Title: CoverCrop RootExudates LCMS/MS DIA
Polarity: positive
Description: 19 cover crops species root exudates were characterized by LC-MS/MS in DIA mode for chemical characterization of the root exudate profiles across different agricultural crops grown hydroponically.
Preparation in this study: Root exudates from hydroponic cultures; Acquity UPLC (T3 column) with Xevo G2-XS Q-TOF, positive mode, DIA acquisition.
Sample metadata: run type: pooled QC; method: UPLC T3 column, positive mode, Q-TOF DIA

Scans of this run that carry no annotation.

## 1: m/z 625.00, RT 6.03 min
84.960 (196)  149.024 (234)  201.047 (112)  207.066 (153)  211.113 (76)  229.068 (63)  265.107 (208)  269.101 (78)  279.093 (108)  291.156 (64)  310.181 (175)  389.251 (408)  390.256 (64)  407.169 (63)  493.168 (999)  494.172 (217)  576.388 (65)  601.189 (184)

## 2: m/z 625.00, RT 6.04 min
84.960 (161)  149.023 (179)  201.047 (101)  207.066 (122)  211.112 (63)  229.068 (55)  265.108 (197)  266.173 (69)  269.100 (83)  279.094 (107)  291.158 (51)  310.181 (134)  389.251 (360)  390.254 (57)  493.168 (999)  494.171 (213)  601.189 (326)  602.193 (80)

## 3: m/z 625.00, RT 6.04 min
84.960 (152)  149.023 (144)  201.047 (93)  207.065 (86)  211.112 (69)  229.069 (62)  265.108 (184)  266.174 (101)  269.100 (71)  279.094 (104)  310.181 (110)  337.179 (52)  389.251 (324)  390.255 (47)  493.168 (999)  494.172 (212)  601.189 (465)  602.194 (129)

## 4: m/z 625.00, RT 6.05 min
84.960 (145)  149.024 (132)  201.047 (93)  207.066 (98)  211.112 (67)  265.107 (181)  266.173 (104)  269.100 (77)  279.094 (92)  282.139 (51)  310.181 (71)  337.178 (45)  389.251 (332)  390.253 (55)  493.168 (999)  494.172 (202)  601.189 (638)  602.193 (178)

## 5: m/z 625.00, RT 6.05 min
84.960 (145)  149.024 (133)  171.067 (56)  201.047 (97)  207.066 (93)  211.112 (75)  229.069 (54)  265.108 (172)  266.173 (104)  269.102 (89)  279.094 (90)  310.181 (48)  337.178 (54)  389.251 (344)  493.168 (999)  494.172 (210)  601.189 (875)  602.194 (232)

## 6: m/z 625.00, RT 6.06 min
84.960 (126)  149.024 (125)  201.047 (92)  207.065 (84)  211.113 (70)  229.067 (41)  265.107 (151)  266.173 (68)  269.100 (64)  279.094 (98)  337.180 (50)  389.251 (317)  390.255 (47)  493.168 (854)  494.173 (184)  601.189 (999)  602.193 (295)  603.195 (54)

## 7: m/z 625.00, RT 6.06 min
84.960 (104)  149.023 (100)  171.066 (34)  201.047 (59)  207.066 (77)  211.112 (60)  229.069 (35)  265.107 (111)  269.100 (53)  279.095 (62)  337.178 (36)  389.251 (259)  390.254 (36)  493.168 (689)  494.171 (147)  601.189 (999)  602.192 (269)  603.197 (58)

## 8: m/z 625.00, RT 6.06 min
84.960 (96)  149.024 (96)  201.046 (62)  207.066 (80)  211.113 (56)  222.129 (31)  229.068 (32)  265.107 (105)  269.100 (50)  279.094 (62)  337.178 (41)  383.185 (38)  389.251 (213)  493.168 (637)  494.172 (129)  601.189 (999)  602.193 (289)  603.195 (54)

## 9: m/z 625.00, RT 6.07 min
84.960 (101)  149.024 (100)  201.046 (68)  207.066 (85)  211.113 (59)  222.127 (40)  265.107 (107)  269.100 (46)  279.094 (72)  337.179 (50)  389.251 (219)  390.255 (39)  493.168 (701)  494.172 (143)  508.285 (37)  601.189 (999)  602.193 (296)  603.196 (52)

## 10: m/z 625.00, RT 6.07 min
84.960 (134)  149.023 (116)  201.047 (83)  207.065 (117)  211.111 (90)  222.128 (53)  254.192 (50)  265.107 (134)  269.099 (75)  279.092 (71)  337.178 (64)  389.251 (264)  427.266 (57)  493.168 (880)  494.172 (187)  508.284 (56)  601.189 (999)  602.192 (279)

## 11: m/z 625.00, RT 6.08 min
84.960 (180)  149.024 (124)  201.047 (102)  207.065 (127)  211.113 (134)  222.128 (63)  254.192 (53)  265.107 (141)  269.099 (71)  279.094 (99)  337.179 (112)  340.228 (82)  389.252 (298)  427.267 (83)  493.168 (999)  494.173 (209)  601.189 (826)  602.193 (223)

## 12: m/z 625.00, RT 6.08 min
84.960 (176)  149.024 (122)  201.047 (112)  207.065 (144)  211.112 (142)  222.129 (89)  254.190 (50)  265.108 (138)  269.101 (80)  279.094 (117)  337.179 (146)  340.227 (131)  389.251 (298)  427.267 (87)  493.169 (999)  494.172 (214)  601.190 (517)  602.194 (142)

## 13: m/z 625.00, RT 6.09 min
84.960 (208)  149.024 (111)  201.047 (111)  207.066 (152)  211.112 (179)  222.128 (94)  229.069 (57)  265.108 (137)  269.101 (86)  279.094 (126)  337.179 (164)  340.228 (127)  389.251 (310)  427.267 (72)  493.168 (999)  494.172 (198)  601.189 (262)  602.193 (60)

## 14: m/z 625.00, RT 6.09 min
84.960 (240)  114.092 (65)  149.024 (107)  201.047 (130)  207.066 (151)  211.112 (190)  222.128 (127)  265.107 (138)  269.101 (71)  279.094 (149)  337.178 (209)  340.228 (107)  351.215 (59)  389.251 (300)  412.288 (88)  493.168 (999)  494.173 (204)  601.190 (131)

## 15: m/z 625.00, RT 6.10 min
84.960 (350)  91.054 (76)  114.092 (96)  149.024 (151)  201.047 (244)  207.066 (180)  211.113 (327)  222.127 (207)  265.108 (156)  269.100 (84)  279.095 (257)  337.177 (385)  349.199 (89)  351.215 (75)  389.252 (321)  412.286 (194)  493.169 (999)  494.172 (187)

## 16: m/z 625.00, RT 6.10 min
84.960 (396)  97.970 (81)  114.092 (115)  149.023 (127)  201.047 (220)  207.067 (195)  211.112 (379)  222.129 (243)  265.110 (139)  279.095 (249)  337.178 (494)  338.182 (85)  351.214 (87)  389.250 (266)  412.285 (214)  441.210 (85)  493.168 (999)  494.172 (199)

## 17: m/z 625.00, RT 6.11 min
84.960 (534)  91.056 (100)  97.969 (119)  149.023 (164)  201.047 (281)  207.066 (247)  211.112 (433)  222.129 (251)  265.107 (152)  279.094 (304)  337.178 (562)  338.182 (95)  351.215 (103)  389.252 (282)  412.286 (230)  441.210 (164)  493.168 (999)  494.171 (207)

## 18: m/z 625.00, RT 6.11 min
84.960 (627)  97.969 (112)  114.092 (147)  149.024 (163)  201.047 (385)  207.065 (238)  211.113 (470)  222.128 (226)  256.206 (127)  265.108 (115)  279.094 (361)  337.177 (544)  349.198 (117)  389.253 (239)  412.287 (181)  441.210 (185)  493.169 (999)  494.175 (196)

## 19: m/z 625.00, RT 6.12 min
84.960 (733)  91.055 (129)  97.970 (147)  114.093 (176)  149.025 (195)  201.047 (402)  207.067 (294)  211.112 (399)  222.128 (158)  265.111 (139)  279.094 (456)  337.178 (538)  349.197 (147)  389.252 (192)  412.285 (138)  441.212 (163)  493.168 (999)  494.174 (193)

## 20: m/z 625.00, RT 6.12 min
84.960 (904)  91.055 (169)  97.969 (199)  114.092 (212)  149.024 (204)  201.048 (600)  207.067 (329)  211.112 (424)  265.108 (203)  279.094 (645)  337.178 (513)  349.198 (197)  369.168 (199)  389.250 (180)  441.211 (186)  493.168 (999)  607.330 (226)  619.442 (183)

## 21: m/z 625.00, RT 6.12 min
84.960 (999)  91.055 (187)  97.969 (178)  114.092 (187)  149.024 (197)  201.047 (478)  207.066 (309)  211.113 (338)  265.109 (144)  279.094 (531)  301.077 (138)  337.178 (308)  349.199 (186)  369.171 (203)  389.251 (140)  493.168 (735)  607.332 (272)  619.441 (166)

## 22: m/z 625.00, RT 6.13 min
84.960 (999)  97.968 (178)  114.091 (170)  149.024 (179)  201.047 (599)  207.067 (300)  211.112 (245)  279.094 (636)  301.074 (152)  337.179 (229)  369.169 (261)  387.238 (154)  455.353 (154)  493.168 (774)  506.359 (237)  530.297 (195)  607.330 (332)  619.441 (192)

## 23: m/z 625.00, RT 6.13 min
84.960 (999)  97.969 (204)  114.093 (245)  149.024 (174)  201.047 (637)  207.067 (349)  211.109 (231)  252.176 (171)  279.093 (734)  337.179 (207)  349.199 (187)  369.168 (287)  387.237 (189)  455.352 (367)  493.169 (717)  506.354 (254)  530.290 (175)  607.328 (350)

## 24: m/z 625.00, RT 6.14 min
84.960 (999)  97.969 (154)  114.091 (155)  201.046 (557)  207.066 (284)  211.114 (201)  240.176 (169)  254.191 (151)  279.094 (597)  349.199 (231)  369.167 (202)  455.352 (614)  473.363 (145)  493.170 (594)  506.358 (376)  530.298 (289)  576.385 (158)  607.331 (370)

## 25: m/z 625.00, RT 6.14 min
84.960 (999)  97.969 (204)  114.092 (198)  201.047 (411)  207.065 (182)  211.112 (163)  254.191 (169)  279.094 (484)  349.197 (190)  387.234 (162)  437.343 (169)  455.353 (914)  456.357 (234)  473.361 (333)  493.167 (445)  506.359 (355)  530.297 (258)  607.331 (234)

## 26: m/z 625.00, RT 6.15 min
84.960 (743)  97.969 (165)  114.092 (175)  201.047 (485)  207.067 (151)  211.114 (146)  279.094 (525)  349.201 (160)  368.224 (168)  433.276 (137)  437.341 (217)  455.352 (999)  456.355 (222)  473.363 (323)  493.169 (284)  506.355 (166)  530.300 (195)  607.330 (174)

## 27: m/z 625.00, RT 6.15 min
84.960 (671)  91.054 (143)  97.970 (139)  201.046 (398)  207.065 (125)  211.112 (157)  254.191 (122)  279.094 (449)  368.223 (227)  387.236 (137)  437.344 (207)  455.352 (999)  456.357 (253)  473.363 (336)  493.168 (229)  530.294 (160)  576.385 (146)  607.333 (149)

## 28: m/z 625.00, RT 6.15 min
84.960 (849)  91.055 (149)  97.970 (160)  114.091 (136)  201.047 (432)  211.113 (167)  279.094 (488)  301.077 (127)  349.198 (159)  368.222 (235)  387.236 (141)  433.278 (174)  437.343 (196)  455.352 (999)  456.356 (252)  473.362 (287)  493.169 (271)  607.333 (171)

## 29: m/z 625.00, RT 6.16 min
84.960 (999)  91.054 (181)  97.969 (187)  114.092 (202)  201.048 (583)  207.066 (178)  211.112 (226)  279.094 (635)  301.077 (160)  349.198 (192)  368.222 (230)  433.277 (226)  437.342 (166)  455.353 (775)  456.356 (204)  473.363 (252)  493.168 (285)  607.329 (207)

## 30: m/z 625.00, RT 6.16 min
84.960 (999)  91.056 (179)  97.969 (173)  100.078 (153)  114.092 (201)  201.046 (510)  207.066 (156)  211.112 (267)  279.094 (553)  349.197 (169)  350.211 (148)  367.117 (180)  368.222 (187)  433.278 (148)  455.351 (375)  493.168 (241)  607.330 (158)  619.439 (219)

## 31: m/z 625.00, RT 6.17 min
84.960 (999)  91.055 (161)  97.969 (180)  105.071 (155)  114.092 (201)  201.046 (513)  207.066 (157)  211.112 (285)  279.094 (558)  349.199 (183)  350.212 (221)  351.214 (157)  367.115 (264)  433.277 (162)  455.352 (214)  493.169 (320)  607.330 (179)  619.437 (253)

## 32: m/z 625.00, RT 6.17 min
84.960 (999)  91.055 (168)  97.970 (220)  201.047 (565)  207.068 (164)  211.112 (308)  229.141 (137)  254.190 (141)  279.094 (541)  301.077 (177)  349.201 (225)  350.211 (175)  351.213 (137)  367.115 (402)  387.236 (142)  433.276 (190)  493.169 (324)  619.443 (286)

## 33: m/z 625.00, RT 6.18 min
84.960 (999)  91.055 (191)  97.969 (193)  114.093 (146)  149.024 (146)  201.046 (584)  207.066 (163)  211.111 (221)  258.223 (152)  279.094 (553)  301.076 (149)  349.201 (209)  350.211 (164)  351.214 (161)  367.116 (573)  433.277 (208)  493.170 (221)  619.441 (308)

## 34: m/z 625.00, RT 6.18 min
84.960 (999)  91.054 (170)  97.969 (198)  105.070 (145)  114.092 (172)  149.023 (145)  201.046 (563)  211.111 (221)  265.107 (178)  279.094 (609)  337.179 (163)  347.186 (144)  349.198 (202)  351.213 (132)  367.116 (742)  433.276 (182)  493.167 (141)  619.440 (221)

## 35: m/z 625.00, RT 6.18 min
77.039 (167)  84.960 (999)  91.054 (200)  97.969 (174)  114.092 (163)  149.025 (244)  201.046 (648)  207.067 (193)  211.112 (260)  265.109 (229)  279.094 (692)  301.078 (161)  329.137 (166)  349.199 (170)  367.116 (629)  433.279 (200)  461.145 (242)  607.331 (194)

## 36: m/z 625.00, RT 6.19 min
84.960 (999)  91.055 (217)  97.970 (208)  105.070 (178)  114.092 (159)  149.023 (163)  201.046 (615)  207.066 (227)  211.112 (261)  265.108 (292)  279.094 (720)  281.115 (297)  301.076 (179)  329.137 (393)  349.200 (213)  367.116 (643)  433.278 (161)  461.144 (400)

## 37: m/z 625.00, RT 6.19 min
84.960 (999)  91.054 (262)  97.970 (187)  114.092 (176)  149.024 (215)  201.047 (627)  207.065 (231)  211.111 (287)  258.223 (169)  265.108 (424)  279.094 (655)  281.115 (371)  329.136 (686)  349.198 (180)  367.115 (475)  369.166 (347)  381.132 (291)  461.142 (508)

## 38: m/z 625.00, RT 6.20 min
84.960 (999)  91.055 (268)  97.970 (187)  100.076 (161)  201.047 (531)  207.065 (235)  211.111 (271)  258.224 (164)  265.108 (510)  279.094 (526)  281.116 (472)  329.137 (952)  349.197 (193)  367.117 (330)  369.167 (494)  381.130 (460)  433.278 (209)  461.142 (613)

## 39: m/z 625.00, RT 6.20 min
84.960 (683)  91.054 (221)  97.969 (122)  149.023 (135)  201.047 (346)  207.066 (237)  211.112 (198)  258.223 (108)  265.108 (414)  279.094 (392)  281.116 (360)  329.136 (999)  330.141 (152)  367.117 (149)  369.168 (391)  381.131 (466)  433.279 (128)  461.143 (541)

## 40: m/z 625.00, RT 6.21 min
84.960 (447)  91.055 (149)  149.024 (107)  201.047 (256)  207.065 (139)  211.113 (169)  265.108 (360)  279.094 (270)  281.115 (222)  329.137 (999)  330.140 (168)  349.196 (78)  369.167 (310)  381.131 (534)  382.136 (84)  433.279 (87)  461.143 (409)  552.311 (83)

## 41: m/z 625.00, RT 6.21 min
84.960 (385)  91.055 (151)  149.023 (89)  201.046 (220)  207.067 (155)  211.113 (138)  265.107 (259)  279.094 (262)  281.115 (170)  301.077 (73)  329.136 (999)  330.140 (141)  369.167 (206)  381.131 (533)  382.133 (100)  418.333 (70)  433.280 (71)  461.142 (381)

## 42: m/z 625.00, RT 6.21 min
84.960 (387)  91.054 (146)  97.969 (84)  149.024 (88)  201.047 (218)  207.066 (134)  211.112 (123)  265.107 (223)  279.093 (234)  281.115 (109)  287.125 (69)  329.137 (999)  330.140 (159)  369.168 (132)  381.131 (575)  382.135 (103)  418.331 (77)  461.142 (371)

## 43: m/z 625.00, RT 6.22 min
84.960 (354)  91.055 (156)  114.092 (70)  201.047 (218)  207.065 (116)  211.113 (126)  265.108 (196)  279.094 (242)  281.118 (71)  287.124 (83)  329.136 (999)  330.140 (157)  369.168 (93)  381.131 (573)  382.136 (97)  418.333 (75)  451.293 (72)  461.143 (330)

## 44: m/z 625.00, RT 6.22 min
84.960 (333)  91.054 (146)  149.025 (85)  201.046 (213)  207.065 (79)  211.111 (125)  265.108 (189)  269.080 (122)  279.094 (264)  287.125 (110)  324.232 (86)  329.137 (999)  330.139 (142)  381.131 (484)  382.136 (95)  437.217 (92)  451.296 (187)  461.143 (355)

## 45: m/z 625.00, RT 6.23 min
84.960 (419)  91.054 (129)  201.046 (300)  207.066 (110)  211.112 (148)  265.107 (154)  269.082 (250)  279.093 (284)  287.125 (144)  324.233 (576)  325.236 (100)  329.136 (999)  330.139 (140)  349.200 (83)  367.118 (83)  381.131 (414)  451.296 (305)  461.142 (347)

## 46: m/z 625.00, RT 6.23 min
84.960 (250)  91.055 (71)  201.046 (135)  207.065 (52)  211.112 (84)  265.108 (78)  269.081 (228)  279.094 (151)  287.125 (83)  324.232 (999)  325.235 (223)  329.136 (457)  330.139 (51)  367.114 (50)  381.131 (130)  451.296 (207)  452.299 (51)  461.141 (179)

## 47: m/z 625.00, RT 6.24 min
84.960 (93)  91.055 (23)  97.969 (22)  201.047 (50)  207.066 (24)  211.112 (35)  265.108 (27)  269.080 (117)  279.094 (57)  287.126 (35)  324.232 (999)  325.235 (234)  329.136 (115)  330.140 (21)  381.131 (34)  451.297 (77)  461.142 (65)

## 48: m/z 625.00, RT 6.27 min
84.960 (120)  124.112 (33)  152.107 (91)  201.046 (70)  207.065 (39)  211.112 (43)  222.127 (33)  254.191 (26)  265.108 (51)  279.094 (71)  281.115 (26)  292.189 (40)  324.232 (999)  325.235 (213)  412.287 (28)  437.215 (29)  461.141 (90)  485.179 (33)

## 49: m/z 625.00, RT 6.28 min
84.960 (235)  91.054 (59)  124.112 (70)  152.108 (210)  201.047 (148)  207.065 (65)  211.112 (82)  254.191 (59)  265.108 (93)  279.094 (135)  281.116 (120)  292.187 (93)  324.232 (999)  325.235 (204)  337.178 (67)  437.219 (105)  461.142 (137)  485.179 (85)

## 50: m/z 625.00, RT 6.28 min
84.960 (419)  124.113 (114)  149.024 (117)  152.108 (363)  201.047 (300)  207.066 (118)  211.112 (185)  254.192 (118)  265.108 (138)  279.093 (329)  281.116 (272)  292.190 (218)  324.232 (999)  325.235 (191)  337.179 (126)  437.216 (192)  461.142 (232)  485.179 (275)

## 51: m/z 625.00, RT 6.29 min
84.960 (911)  91.054 (228)  149.023 (226)  152.107 (543)  201.047 (501)  207.067 (248)  211.076 (261)  211.112 (405)  265.109 (223)  279.094 (633)  281.115 (708)  292.189 (254)  324.232 (999)  337.178 (319)  437.216 (432)  461.143 (390)  485.178 (681)  571.178 (220)

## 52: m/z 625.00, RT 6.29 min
84.960 (999)  91.055 (233)  149.023 (315)  152.107 (375)  201.047 (561)  207.066 (274)  211.074 (269)  211.111 (362)  261.110 (230)  265.108 (298)  279.094 (758)  281.115 (818)  324.233 (575)  337.178 (227)  437.216 (392)  461.141 (358)  485.178 (658)  571.179 (250)

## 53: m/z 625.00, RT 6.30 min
84.960 (999)  149.024 (423)  201.047 (651)  207.066 (295)  211.075 (331)  211.111 (427)  261.111 (280)  265.109 (278)  279.094 (780)  281.115 (670)  324.232 (320)  337.177 (264)  349.198 (269)  353.230 (282)  437.216 (299)  453.117 (264)  461.143 (337)  485.179 (480)

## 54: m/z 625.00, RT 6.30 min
84.960 (999)  91.055 (260)  149.024 (583)  201.047 (750)  207.066 (442)  211.110 (433)  261.111 (341)  265.107 (412)  279.094 (746)  281.116 (563)  305.100 (287)  324.232 (280)  337.175 (294)  349.197 (261)  353.230 (348)  453.117 (479)  461.141 (303)  485.178 (240)

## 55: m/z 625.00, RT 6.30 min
84.960 (999)  91.055 (226)  97.969 (203)  149.024 (509)  201.046 (619)  207.066 (385)  211.112 (410)  261.110 (289)  265.108 (321)  268.207 (284)  279.094 (728)  281.116 (354)  305.100 (369)  337.179 (403)  349.198 (241)  353.230 (327)  453.116 (610)  461.140 (237)

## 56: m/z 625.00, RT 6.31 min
84.960 (999)  91.055 (199)  149.024 (660)  201.047 (606)  207.067 (497)  211.112 (496)  261.110 (281)  263.165 (222)  265.108 (442)  268.207 (293)  279.094 (753)  281.115 (248)  305.100 (449)  337.178 (374)  349.199 (235)  353.229 (312)  453.114 (650)  461.141 (277)

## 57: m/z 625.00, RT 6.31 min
84.960 (999)  91.055 (273)  149.023 (591)  201.047 (669)  207.066 (483)  211.113 (600)  258.222 (254)  261.111 (238)  263.166 (222)  265.107 (520)  268.206 (286)  279.093 (694)  305.100 (454)  312.197 (510)  337.178 (370)  353.228 (395)  453.116 (727)  461.142 (259)

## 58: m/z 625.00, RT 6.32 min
84.960 (999)  149.024 (578)  201.047 (580)  207.067 (483)  211.112 (523)  258.221 (277)  265.108 (533)  268.208 (265)  269.179 (300)  279.095 (636)  305.100 (273)  312.196 (883)  337.179 (416)  349.200 (237)  353.229 (644)  369.197 (248)  453.116 (567)  461.143 (282)

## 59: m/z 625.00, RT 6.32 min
84.960 (715)  149.025 (373)  201.046 (554)  207.066 (314)  211.113 (427)  254.155 (209)  258.222 (226)  265.108 (515)  269.178 (306)  279.094 (480)  297.172 (198)  312.196 (999)  337.178 (277)  353.229 (817)  369.197 (328)  375.213 (228)  453.116 (364)  493.169 (329)

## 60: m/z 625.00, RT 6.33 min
84.960 (492)  149.024 (222)  201.047 (306)  207.065 (251)  211.112 (270)  258.223 (181)  265.108 (431)  269.179 (252)  279.094 (359)  297.173 (168)  312.196 (812)  313.198 (161)  353.229 (999)  369.196 (416)  375.212 (292)  380.183 (153)  453.115 (165)  493.167 (564)

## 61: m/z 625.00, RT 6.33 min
84.960 (336)  149.024 (160)  201.047 (213)  207.066 (186)  211.112 (173)  258.222 (132)  265.107 (400)  269.178 (151)  279.094 (216)  312.196 (542)  313.197 (101)  353.229 (999)  354.233 (180)  369.195 (404)  375.212 (280)  380.184 (192)  493.168 (750)  494.172 (161)

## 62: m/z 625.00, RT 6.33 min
84.960 (232)  91.054 (75)  149.023 (144)  201.047 (154)  207.066 (190)  211.112 (95)  258.222 (82)  265.107 (427)  269.179 (87)  279.093 (134)  312.196 (303)  353.229 (889)  354.233 (145)  369.195 (330)  375.211 (244)  380.184 (229)  493.168 (999)  494.171 (199)

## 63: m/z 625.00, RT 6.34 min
84.960 (134)  91.054 (47)  149.023 (123)  201.047 (93)  207.065 (168)  258.223 (49)  265.107 (404)  266.111 (50)  279.094 (104)  312.196 (131)  353.229 (546)  354.234 (88)  369.195 (194)  375.212 (149)  380.182 (164)  410.269 (69)  493.168 (999)  494.171 (203)

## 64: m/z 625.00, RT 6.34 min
84.960 (84)  121.028 (47)  149.023 (191)  201.047 (66)  207.066 (165)  229.067 (40)  265.107 (407)  266.111 (54)  279.094 (67)  312.196 (49)  353.229 (313)  354.232 (51)  369.196 (113)  375.212 (64)  380.182 (120)  410.268 (64)  493.168 (999)  494.171 (210)

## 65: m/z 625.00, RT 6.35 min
84.960 (66)  121.028 (70)  149.023 (261)  201.047 (46)  207.065 (184)  229.066 (49)  265.107 (400)  266.111 (58)  279.094 (52)  353.230 (179)  369.195 (55)  380.183 (86)  395.073 (74)  410.269 (55)  417.056 (60)  453.115 (36)  493.168 (999)  494.171 (217)

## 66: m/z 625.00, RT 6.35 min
84.960 (47)  121.028 (102)  149.023 (347)  207.065 (216)  229.067 (40)  265.107 (397)  266.111 (58)  279.093 (35)  353.229 (91)  380.183 (53)  395.073 (171)  410.268 (43)  411.040 (43)  417.056 (91)  453.116 (44)  493.168 (999)  494.171 (217)  495.174 (36)

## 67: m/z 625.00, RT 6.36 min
84.960 (38)  121.028 (130)  149.023 (430)  204.981 (50)  207.065 (233)  229.063 (54)  265.107 (393)  266.111 (56)  353.229 (47)  395.073 (316)  396.077 (58)  410.269 (33)  411.039 (54)  417.056 (105)  453.116 (38)  493.168 (999)  494.172 (216)  495.173 (39)

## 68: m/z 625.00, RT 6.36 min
84.960 (36)  121.028 (171)  149.023 (511)  150.027 (38)  204.981 (52)  207.065 (266)  229.068 (30)  265.107 (387)  266.111 (51)  352.997 (31)  395.073 (457)  396.077 (87)  411.039 (65)  417.055 (127)  453.116 (34)  493.168 (999)  494.171 (215)  495.175 (39)

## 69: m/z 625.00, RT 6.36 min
84.960 (41)  121.029 (191)  149.023 (573)  150.027 (45)  151.033 (38)  201.047 (31)  204.981 (61)  207.065 (280)  265.107 (410)  266.111 (56)  352.997 (37)  395.073 (543)  396.077 (94)  411.039 (79)  417.055 (140)  493.168 (999)  494.171 (221)  495.175 (40)

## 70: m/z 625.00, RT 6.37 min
84.960 (44)  121.028 (194)  149.023 (604)  150.027 (43)  151.032 (72)  201.046 (34)  204.981 (63)  207.065 (283)  265.107 (410)  266.111 (53)  279.093 (35)  352.997 (39)  395.073 (520)  396.077 (95)  411.039 (78)  417.055 (151)  493.168 (999)  494.172 (212)

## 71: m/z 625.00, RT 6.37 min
84.960 (64)  121.028 (187)  149.023 (588)  150.027 (40)  151.032 (115)  201.047 (51)  204.981 (69)  207.065 (266)  265.107 (386)  266.111 (49)  279.094 (55)  353.230 (49)  395.073 (428)  396.076 (71)  411.040 (85)  417.055 (160)  493.168 (999)  494.172 (211)

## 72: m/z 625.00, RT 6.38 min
84.960 (92)  121.029 (162)  149.023 (534)  151.033 (176)  201.047 (73)  204.981 (60)  207.065 (245)  233.112 (38)  265.107 (391)  266.111 (51)  279.094 (68)  353.229 (72)  395.073 (269)  396.076 (42)  411.039 (85)  417.056 (130)  493.168 (999)  494.172 (204)

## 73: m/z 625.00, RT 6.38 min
84.960 (136)  121.028 (125)  149.023 (447)  151.032 (217)  201.047 (91)  204.981 (54)  207.065 (211)  222.128 (45)  233.112 (41)  259.071 (41)  265.107 (383)  279.094 (106)  353.229 (76)  395.073 (153)  411.040 (61)  417.056 (100)  493.168 (999)  494.171 (209)

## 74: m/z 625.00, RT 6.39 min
84.960 (144)  121.028 (73)  149.024 (292)  151.033 (217)  201.047 (91)  207.065 (175)  222.128 (57)  233.112 (47)  236.143 (49)  259.073 (41)  265.107 (378)  266.111 (47)  279.094 (99)  353.229 (57)  395.073 (57)  417.056 (65)  493.168 (999)  494.171 (212)
